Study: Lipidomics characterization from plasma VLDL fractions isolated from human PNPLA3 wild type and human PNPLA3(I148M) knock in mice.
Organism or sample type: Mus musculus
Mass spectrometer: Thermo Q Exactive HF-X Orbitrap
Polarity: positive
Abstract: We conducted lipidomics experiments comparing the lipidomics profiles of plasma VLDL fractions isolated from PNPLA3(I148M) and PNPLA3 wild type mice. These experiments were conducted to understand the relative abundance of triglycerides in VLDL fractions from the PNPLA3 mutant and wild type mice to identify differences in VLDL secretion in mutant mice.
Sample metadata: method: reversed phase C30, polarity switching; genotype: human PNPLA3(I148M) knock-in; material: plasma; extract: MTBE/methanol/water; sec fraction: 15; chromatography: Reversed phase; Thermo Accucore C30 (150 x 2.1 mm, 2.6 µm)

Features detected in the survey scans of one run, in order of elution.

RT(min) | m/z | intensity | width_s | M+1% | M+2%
22.67 | 224.1498 | 1.4e5 | 4 | - | -
22.67 | 1077.1623 | 1.3e5 | 5 | - | -
22.69 | 1050.1346 | 1.7e5 | 24 | - | -
22.70 | 730.6576 | 2.0e5 | 11 | - | -
22.70 | 547.2889 | 1.9e5 | 5 | - | -
22.70 | 1154.1527 | 1.9e5 | 34 | - | -
22.70 | 268.1398 | 1.5e5 | 5 | - | -
22.72 | 920.8654 | 3.4e5 | 9 | 83 | -
22.72 | 290.2338 | 2.9e5 | 195 | - | -
22.72 | 719.6505 | 2.4e5 | 35 | - | -
22.72 | 225.2073 | 1.9e5 | 13 | - | -
22.73 | 279.0933 | 4.0e5 | 11 | - | -
22.73 | 421.3519 | 2.5e5 | 108 | - | -
22.73 | 313.9963 | 2.3e5 | 101 | - | -
22.73 | 384.3472 | 2.2e5 | 27 | - | -
22.73 | 212.1395 | 2.1e5 | 11 | - | -
22.73 | 217.1198 | 2.1e5 | 15 | - | -
22.73 | 571.4614 | 2.0e5 | 5 | - | -
22.73 | 209.1649 | 2.0e5 | 29 | - | -
22.73 | 771.6725 | 1.8e5 | 12 | - | -
22.75 | 1043.0298 | 3.8e5 | 21 | - | -
22.75 | 203.1391 | 3.4e5 | 27 | - | -
22.75 | 723.5112 | 3.3e5 | 7 | - | -
22.75 | 679.6353 | 2.9e5 | 46 | - | -
22.75 | 638.6276 | 2.9e5 | 44 | - | -
22.75 | 306.3003 | 2.9e5 | 4 | - | -
22.75 | 577.5699 | 2.7e5 | 14 | - | -
22.75 | 364.3054 | 2.7e5 | 11 | - | -
22.75 | 537.5062 | 2.5e5 | 22 | - | -
22.75 | 440.3847 | 2.1e5 | 7 | - | -
22.75 | 452.3582 | 2.1e5 | 60 | - | -
22.75 | 549.4822 | 2.0e5 | 38 | - | -
22.75 | 381.3404 | 2.0e5 | 20 | - | -
22.75 | 453.3252 | 1.8e5 | 29 | - | -
22.75 | 716.6323 | 1.8e5 | 10 | - | -
22.75 | 986.9037 | 1.7e5 | 5 | - | -
22.75 | 1072.0626 | 1.6e5 | 18 | - | -
22.75 | 231.1702 | 1.6e5 | 4 | - | -
22.75 | 969.8888 | 1.5e5 | 9 | - | -
22.76 | 261.2578 | 4.4e5 | 4 | - | -
22.76 | 231.0936 | 4.4e5 | 33 | - | -
22.76 | 201.1640 | 4.4e5 | 5 | - | -
22.76 | 1042.0262 | 3.5e5 | 184 | - | -
22.76 | 995.9855 | 3.3e5 | 4 | - | -
22.76 | 477.4785 | 3.1e5 | 11 | - | -
22.76 | 205.1952 | 3.0e5 | 5 | - | -
22.76 | 637.6247 | 2.7e5 | 41 | - | -
22.76 | 360.1805 | 2.3e5 | 7 | - | -
22.76 | 563.5341 | 2.3e5 | 116 | - | -
22.76 | 313.2872 | 2.3e5 | 5 | - | -
22.76 | 481.4438 | 2.2e5 | 6 | - | -
22.76 | 211.1692 | 2.2e5 | 9 | - | -
22.76 | 475.3937 | 2.2e5 | 61 | - | -
22.76 | 255.2179 | 2.1e5 | 69 | - | -
22.76 | 366.3010 | 1.9e5 | 4 | - | -
22.76 | 593.5689 | 1.8e5 | 27 | - | -
22.76 | 400.3210 | 1.8e5 | 4 | - | -
22.76 | 494.4773 | 1.7e5 | 17 | - | -
22.76 | 269.2109 | 1.7e5 | 8 | - | -
22.78 | 354.3367 | 4.2e5 | 16 | - | -
22.78 | 363.3105 | 3.9e5 | 14 | - | -
22.78 | 332.1491 | 3.6e5 | 9 | - | -
22.78 | 245.2263 | 3.1e5 | 4 | - | -
22.78 | 279.1582 | 2.9e5 | 17 | - | -
22.78 | 224.9410 | 2.7e5 | 20 | - | -
22.78 | 294.1550 | 2.7e5 | 28 | - | -
22.78 | 717.7251 | 2.6e5 | 7 | 63 | -
22.78 | 321.2644 | 2.5e5 | 28 | - | -
22.78 | 222.1713 | 2.4e5 | 27 | - | -
22.78 | 686.6555 | 2.4e5 | 211 | - | -
22.78 | 368.3160 | 2.3e5 | 10 | - | -
22.78 | 371.3154 | 2.3e5 | 7 | - | -
22.78 | 214.1802 | 2.2e5 | 25 | - | -
22.78 | 310.3104 | 2.1e5 | 8 | - | -
22.78 | 446.3422 | 2.0e5 | 10 | - | -
22.78 | 1155.1554 | 2.0e5 | 26 | - | -
22.78 | 591.5661 | 1.9e5 | 16 | - | -
22.78 | 251.1253 | 1.8e5 | 16 | - | -
22.78 | 329.2446 | 1.8e5 | 6 | - | -
22.78 | 225.1961 | 1.8e5 | 9 | - | -
22.78 | 258.1561 | 1.8e5 | 43 | - | -
22.78 | 554.5332 | 1.7e5 | 4 | - | -
22.78 | 216.1595 | 1.7e5 | 18 | - | -
22.78 | 293.2086 | 1.6e5 | 22 | - | -
22.78 | 253.1910 | 1.6e5 | 11 | - | -
22.78 | 266.2226 | 1.5e5 | 7 | - | -
22.78 | 829.7989 | 1.5e5 | 11 | - | -
22.78 | 450.3371 | 1.5e5 | 4 | - | -
22.79 | 963.9073 | 4.3e5 | 66 | 61 | -
22.79 | 265.0907 | 4.3e5 | 246 | - | -
22.79 | 336.3259 | 4.2e5 | 26 | - | -
22.79 | 209.1536 | 4.0e5 | 14 | - | -
22.79 | 510.4049 | 3.7e5 | 20 | - | -
22.79 | 278.2689 | 3.5e5 | 10 | - | -
22.79 | 505.5094 | 3.5e5 | 10 | - | -
22.79 | 512.3012 | 3.3e5 | 242 | - | -
22.79 | 338.2173 | 3.1e5 | 11 | - | -
22.79 | 713.6561 | 3.1e5 | 25 | - | -
22.79 | 420.3321 | 2.9e5 | 8 | - | -
22.79 | 549.5380 | 2.3e5 | 82 | - | -
22.79 | 361.0334 | 2.2e5 | 8 | - | -
22.79 | 328.2846 | 2.0e5 | 8 | - | -
22.79 | 211.0966 | 2.0e5 | 11 | - | -
22.79 | 1182.1826 | 2.0e5 | 11 | - | -
22.79 | 291.2538 | 1.8e5 | 39 | - | -
22.79 | 987.9101 | 1.7e5 | 6 | - | -
22.79 | 757.7909 | 1.7e5 | 18 | - | -
22.79 | 208.1696 | 1.7e5 | 9 | - | -
22.79 | 801.8185 | 1.5e5 | 7 | - | -
22.80 | 219.0862 | 3.6e5 | 9 | - | -
22.80 | 1099.0928 | 3.3e5 | 182 | - | -
22.80 | 509.4750 | 3.2e5 | 19 | - | -
22.80 | 235.1302 | 2.7e5 | 36 | - | -
22.80 | 213.0868 | 2.6e5 | 86 | - | -
22.80 | 256.2272 | 1.8e5 | 9 | - | -
22.80 | 215.1391 | 1.6e5 | 10 | - | -
22.80 | 584.4736 | 1.6e5 | 7 | - | -
22.83 | 965.0372 | 3.0e5 | 117 | - | -
22.83 | 894.8482 | 2.3e5 | 6 | - | -
22.85 | 752.5214 | 2.8e5 | 148 | - | -
22.85 | 859.7616 | 1.8e5 | 8 | - | -
22.86 | 791.6897 | 1.9e5 | 22 | - | -
22.89 | 309.1304 | 2.2e5 | 148 | - | -
22.89 | 725.6881 | 2.1e5 | 117 | - | -
22.89 | 432.2805 | 1.9e5 | 43 | - | -
22.89 | 212.1758 | 1.9e5 | 75 | - | -
22.89 | 309.1535 | 1.7e5 | 13 | - | -
22.89 | 252.1086 | 1.6e5 | 11 | - | -
22.89 | 327.1777 | 1.6e5 | 17 | - | -
22.89 | 524.4191 | 1.5e5 | 6 | - | -
22.89 | 209.1650 | 1.3e5 | 7 | - | -
22.91 | 743.6776 | 1.9e5 | 60 | - | -
22.91 | 686.4396 | 1.7e5 | 12 | - | -
22.91 | 264.1811 | 1.2e5 | 11 | - | -
22.92 | 524.3675 | 1.7e5 | 4 | - | -
22.92 | 773.7867 | 1.6e5 | 11 | - | -
22.92 | 224.9379 | 1.5e5 | 4 | - | -
22.92 | 414.2699 | 1.4e5 | 11 | - | -
22.92 | 235.1179 | 1.4e5 | 6 | - | -
22.94 | 452.3583 | 2.0e5 | 14 | - | -
22.94 | 263.1866 | 1.4e5 | 20 | - | -
22.94 | 327.3008 | 1.4e5 | 6 | - | -
22.94 | 240.1530 | 1.3e5 | 9 | - | -
22.95 | 494.4771 | 1.6e5 | 10 | - | -
22.95 | 735.6381 | 1.5e5 | 6 | - | -
22.98 | 220.1058 | 1.8e5 | 49 | - | -
22.98 | 591.5657 | 1.7e5 | 10 | - | -
22.98 | 273.1312 | 1.6e5 | 5 | - | -
22.98 | 593.5695 | 1.5e5 | 7 | - | -
23.00 | 266.1476 | 2.3e5 | 66 | - | -
23.00 | 251.1253 | 1.7e5 | 18 | - | -
23.00 | 378.3212 | 1.7e5 | 16 | - | -
23.00 | 204.1241 | 1.7e5 | 7 | - | -
23.00 | 295.1514 | 1.6e5 | 6 | - | -
23.00 | 302.2336 | 1.5e5 | 13 | - | -
23.00 | 295.1380 | 1.5e5 | 11 | - | -
23.00 | 577.5704 | 1.5e5 | 4 | - | -
23.00 | 267.1435 | 1.5e5 | 11 | - | -
23.00 | 702.5365 | 1.5e5 | 5 | - | -
23.00 | 938.0089 | 1.4e5 | 8 | - | -
23.01 | 717.6142 | 3.2e5 | 239 | - | -
23.01 | 257.1360 | 1.9e5 | 57 | - | -
23.01 | 275.1467 | 1.7e5 | 13 | - | -
23.01 | 271.1765 | 1.7e5 | 22 | - | -
23.01 | 565.5373 | 1.7e5 | 6 | - | -
23.03 | 1050.1340 | 1.8e5 | 19 | - | -
23.03 | 224.1499 | 1.7e5 | 34 | - | -
23.03 | 798.7205 | 1.7e5 | 8 | - | -
23.03 | 293.1971 | 1.5e5 | 14 | - | -
23.03 | 714.6589 | 1.5e5 | 6 | - | -
23.04 | 210.0851 | 1.9e5 | 44 | - | -
23.04 | 229.1048 | 1.5e5 | 29 | - | -
23.06 | 483.2720 | 2.3e5 | 145 | - | -
23.06 | 245.1608 | 1.6e5 | 14 | - | -
23.06 | 278.2689 | 1.6e5 | 6 | - | -
23.06 | 222.1348 | 1.5e5 | 11 | - | -
23.06 | 815.7169 | 1.3e5 | 12 | - | -
23.07 | 960.8960 | 2.0e5 | 9 | - | -
23.07 | 214.1802 | 1.6e5 | 12 | - | -
23.07 | 215.1390 | 1.3e5 | 27 | - | -
23.09 | 357.1520 | 1.4e5 | 12 | - | -
23.10 | 477.4784 | 2.0e5 | 16 | - | -
23.10 | 255.1450 | 1.8e5 | 66 | - | -
23.10 | 313.1983 | 1.6e5 | 8 | - | -
23.10 | 252.1453 | 1.3e5 | 4 | - | -
23.11 | 207.1493 | 2.3e5 | 43 | - | -
23.11 | 668.6182 | 1.8e5 | 16 | - | -
23.11 | 769.6931 | 1.8e5 | 29 | - | -
23.11 | 1078.1652 | 1.4e5 | 6 | - | -
23.11 | 229.1916 | 1.2e5 | 5 | - | -
23.13 | 265.1269 | 2.4e5 | 56 | - | -
23.13 | 209.1649 | 2.2e5 | 69 | - | -
23.13 | 320.2558 | 2.1e5 | 82 | - | -
23.13 | 339.1776 | 1.7e5 | 18 | - | -
23.13 | 757.6934 | 1.6e5 | 10 | - | -
23.14 | 272.1856 | 1.9e5 | 29 | - | -
23.14 | 969.8906 | 1.5e5 | 15 | - | -
23.14 | 233.1011 | 1.3e5 | 5 | - | -
23.16 | 288.1302 | 1.3e5 | 18 | - | -
23.17 | 415.2113 | 3.2e5 | 246 | - | -
